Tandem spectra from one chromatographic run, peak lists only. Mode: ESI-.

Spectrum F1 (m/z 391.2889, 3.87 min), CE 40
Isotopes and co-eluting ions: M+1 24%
59.0125 100
301.8049 2

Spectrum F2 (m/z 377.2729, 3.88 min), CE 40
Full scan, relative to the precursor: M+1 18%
106.1102 48
128.0394 45
301.7771 100
301.8108 85
359.1887 60

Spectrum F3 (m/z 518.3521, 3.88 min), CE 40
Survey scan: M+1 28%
121.9541 58
301.7919 84
367.3570 51
416.9543 16
518.3522 100

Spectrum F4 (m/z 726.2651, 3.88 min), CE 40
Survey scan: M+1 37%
63.0828 11
68.9945 25
101.9871 12
112.9844 34
118.9913 100
162.9815 35
204.7568 13
218.0362 13
222.1403 12
301.7873 18
592.3300 14
679.4569 16

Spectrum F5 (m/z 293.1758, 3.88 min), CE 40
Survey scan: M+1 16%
71.0127 11
96.9591 25
136.0885 22
177.0927 9
192.1155 29
193.1590 65
205.1255 9
220.1458 48
221.1545 100
236.1053 64
249.1869 26
274.8813 10
293.1764 68

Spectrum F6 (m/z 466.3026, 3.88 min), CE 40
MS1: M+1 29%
61.9870 100
264.2133 29
301.7999 47
312.0689 32

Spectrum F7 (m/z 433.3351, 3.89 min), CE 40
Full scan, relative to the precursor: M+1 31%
59.0127 100
180.0400 24
290.8642 27
301.7783 45

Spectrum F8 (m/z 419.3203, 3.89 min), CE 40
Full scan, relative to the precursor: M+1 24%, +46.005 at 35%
51.0594 35
59.0127 100
134.8663 49
289.1642 44
301.7984 87
312.9934 45

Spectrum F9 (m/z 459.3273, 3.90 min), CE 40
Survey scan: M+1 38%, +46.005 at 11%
51.0355 2
51.0385 2
114.8376 1
130.0826 1
163.1127 1
177.1274 1
189.1276 2
301.7853 2
326.2433 1
340.8538 1
403.2618 1
459.3270 100

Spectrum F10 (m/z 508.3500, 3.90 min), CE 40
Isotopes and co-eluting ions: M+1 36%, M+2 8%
61.9871 100
237.0604 12
301.7941 21
352.1943 14

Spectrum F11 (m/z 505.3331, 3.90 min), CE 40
59.0126 100
68.8880 4
121.0831 4
131.9829 5
177.8463 5
376.1985 4
403.8902 4
438.3408 5
445.3557 10
459.3240 31

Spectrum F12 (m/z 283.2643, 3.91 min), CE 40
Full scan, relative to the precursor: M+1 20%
283.1704 1
283.2640 100
283.3389 1

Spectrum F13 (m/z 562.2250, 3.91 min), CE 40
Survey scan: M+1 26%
105.9959 47
244.0842 15
255.2328 100
301.7870 23
403.7922 18

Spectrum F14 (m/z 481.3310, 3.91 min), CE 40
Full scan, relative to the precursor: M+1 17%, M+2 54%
56.9570 56
210.0991 100
276.3071 64
294.1631 66
301.7781 85
377.4080 65
391.8244 59

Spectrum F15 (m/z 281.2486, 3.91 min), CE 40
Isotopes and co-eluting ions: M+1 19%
54.0602 1
281.2486 100

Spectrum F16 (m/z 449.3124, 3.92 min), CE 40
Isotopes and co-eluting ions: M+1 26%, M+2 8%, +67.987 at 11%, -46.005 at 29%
66.9086 37
74.8976 34
149.9890 38
301.8051 100

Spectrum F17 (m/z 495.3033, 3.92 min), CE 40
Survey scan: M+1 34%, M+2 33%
59.9085 80
140.8584 100
301.0149 92
301.8031 97
430.8353 94

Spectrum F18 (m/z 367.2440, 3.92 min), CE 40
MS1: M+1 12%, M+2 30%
73.0429 41
301.8015 100
365.1971 39

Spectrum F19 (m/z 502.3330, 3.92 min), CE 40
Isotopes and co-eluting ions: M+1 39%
63.9912 56
129.9035 52
223.9686 57
301.7912 91
447.5155 50
459.3260 100

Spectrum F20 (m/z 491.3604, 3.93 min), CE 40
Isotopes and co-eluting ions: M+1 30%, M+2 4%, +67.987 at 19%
81.9787 73
267.2036 75
301.8059 100
489.8297 81

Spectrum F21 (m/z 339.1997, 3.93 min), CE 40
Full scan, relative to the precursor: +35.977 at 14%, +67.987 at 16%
85.8721 7
99.8911 7
141.0205 6
149.0231 6
183.0111 41
294.1179 8
301.7838 30
326.2451 8
339.1999 100

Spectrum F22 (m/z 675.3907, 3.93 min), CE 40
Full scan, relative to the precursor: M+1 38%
61.9872 100
104.9362 10
127.9792 12
134.0361 10
141.8784 10
188.8998 11
301.7799 13
382.9126 14

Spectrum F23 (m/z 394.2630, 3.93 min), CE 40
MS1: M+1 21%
61.9869 100
73.0066 14
146.0531 12
301.7993 20

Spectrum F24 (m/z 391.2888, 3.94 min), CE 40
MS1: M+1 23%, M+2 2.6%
59.0125 100
301.7810 4

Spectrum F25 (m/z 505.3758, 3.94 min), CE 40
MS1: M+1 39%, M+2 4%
59.0126 100
301.8022 7
445.3548 9
459.3268 19

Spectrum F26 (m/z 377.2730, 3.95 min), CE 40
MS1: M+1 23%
69.0987 25
146.1130 26
177.0047 28
202.9663 25
301.7801 100

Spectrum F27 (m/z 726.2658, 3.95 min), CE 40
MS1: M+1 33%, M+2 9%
68.9943 25
108.0092 20
168.9882 100
284.2599 65
301.7729 43
301.8074 29
391.2091 24
420.2542 22
553.0038 21

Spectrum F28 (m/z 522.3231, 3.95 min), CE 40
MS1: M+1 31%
61.9871 100
171.9139 13
175.9921 12
184.9209 11
301.7939 22
370.0909 13
390.9556 15

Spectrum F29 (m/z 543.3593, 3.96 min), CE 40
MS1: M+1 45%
58.0482 18
65.9442 17
83.0239 100
301.8028 40
318.3209 18
324.6763 20

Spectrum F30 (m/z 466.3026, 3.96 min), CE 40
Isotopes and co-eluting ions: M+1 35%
53.0324 39
61.9871 100
115.9976 47
120.0936 39
271.1256 50
301.7802 68

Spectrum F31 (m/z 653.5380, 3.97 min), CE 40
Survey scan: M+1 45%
59.0127 100
218.0640 26
301.7983 36
362.7015 26
528.8390 26

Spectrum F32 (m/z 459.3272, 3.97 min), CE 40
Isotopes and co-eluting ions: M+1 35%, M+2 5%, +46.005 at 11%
50.9733 2
51.0359 2
69.0249 2
90.9118 2
163.1117 5
177.1282 3
231.9471 2
283.2072 2
301.7859 3
403.2613 3
459.3270 100

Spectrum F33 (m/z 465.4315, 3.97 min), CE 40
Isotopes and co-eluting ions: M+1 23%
59.0127 33
76.8995 12
130.1586 13
222.0201 13
301.8058 14
465.4317 100

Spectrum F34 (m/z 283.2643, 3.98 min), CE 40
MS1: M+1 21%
59.0126 1
283.2643 100

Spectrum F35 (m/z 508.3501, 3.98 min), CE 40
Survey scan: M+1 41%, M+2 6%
61.9871 100
156.2038 15
301.7799 22
340.1910 16
499.8444 15

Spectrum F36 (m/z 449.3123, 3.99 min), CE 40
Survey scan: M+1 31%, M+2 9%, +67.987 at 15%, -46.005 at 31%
65.7295 95
77.6387 87
150.2865 75
171.9841 77
174.2363 100
240.3979 78
255.0047 86
301.7847 82

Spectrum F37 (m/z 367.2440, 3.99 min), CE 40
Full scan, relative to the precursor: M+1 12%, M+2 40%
202.9868 77
212.0127 62
217.0019 66
236.9663 61
238.0274 63
301.7768 100
301.8106 81

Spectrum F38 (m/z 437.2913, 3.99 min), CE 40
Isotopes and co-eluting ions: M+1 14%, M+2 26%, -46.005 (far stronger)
59.0129 100
252.9514 50
253.2319 61
301.8005 67

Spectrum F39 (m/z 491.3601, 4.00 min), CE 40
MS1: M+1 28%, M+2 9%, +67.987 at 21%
50.9638 59
52.6212 60
119.0891 56
121.3110 58
158.4453 56
301.7855 100
428.5835 74

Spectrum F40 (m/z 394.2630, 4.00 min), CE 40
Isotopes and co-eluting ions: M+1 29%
61.9871 100
68.0146 22
300.2434 20
301.7780 22

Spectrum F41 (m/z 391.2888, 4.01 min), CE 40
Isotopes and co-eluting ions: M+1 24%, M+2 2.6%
59.0125 100
301.8033 3
331.2686 3

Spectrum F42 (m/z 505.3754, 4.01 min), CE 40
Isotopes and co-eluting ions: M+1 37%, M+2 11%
59.0126 100
78.1101 6
108.9169 6
188.7747 6
301.7966 7
461.1210 6

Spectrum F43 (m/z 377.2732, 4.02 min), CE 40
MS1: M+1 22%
97.6964 72
99.2820 69
141.1413 74
170.0995 73
236.3924 78
301.8003 100

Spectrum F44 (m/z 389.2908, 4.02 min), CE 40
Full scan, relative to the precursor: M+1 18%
59.0127 100
121.3054 34
159.6272 31
301.7721 37
356.2461 39

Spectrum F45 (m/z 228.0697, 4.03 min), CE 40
92.0501 12
141.0006 33
156.0117 84
191.1583 9
216.7529 10
228.0700 100

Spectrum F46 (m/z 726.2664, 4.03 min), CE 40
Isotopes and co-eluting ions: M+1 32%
61.9870 35
138.9272 30
284.2595 100
301.7730 35
301.8089 41
376.3654 42
490.7968 33

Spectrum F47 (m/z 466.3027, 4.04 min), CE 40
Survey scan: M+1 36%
61.9872 100
106.8752 41
187.8539 32
301.7760 46
301.8116 42

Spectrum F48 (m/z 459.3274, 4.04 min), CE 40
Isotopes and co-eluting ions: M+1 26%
53.1812 4
60.1301 5
65.6126 5
90.5323 5
94.1057 5
301.7992 8
317.5531 5
459.3268 100

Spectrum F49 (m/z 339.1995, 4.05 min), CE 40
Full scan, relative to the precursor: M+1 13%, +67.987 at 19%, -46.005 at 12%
109.8553 8
129.9396 7
149.0409 7
183.0121 41
268.0246 7
301.7780 8
339.1999 100

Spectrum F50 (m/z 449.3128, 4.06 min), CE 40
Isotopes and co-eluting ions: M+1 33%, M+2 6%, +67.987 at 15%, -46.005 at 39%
59.8499 42
129.6244 44
217.0015 59
301.7801 100
301.8147 54

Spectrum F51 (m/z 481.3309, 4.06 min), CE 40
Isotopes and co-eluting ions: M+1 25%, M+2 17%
95.0750 100
136.8271 98
145.8330 92
210.0562 98
224.1090 97
459.0525 91

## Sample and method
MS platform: Thermo Q Exactive HF hybrid Orbitrap
Run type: blank
Title: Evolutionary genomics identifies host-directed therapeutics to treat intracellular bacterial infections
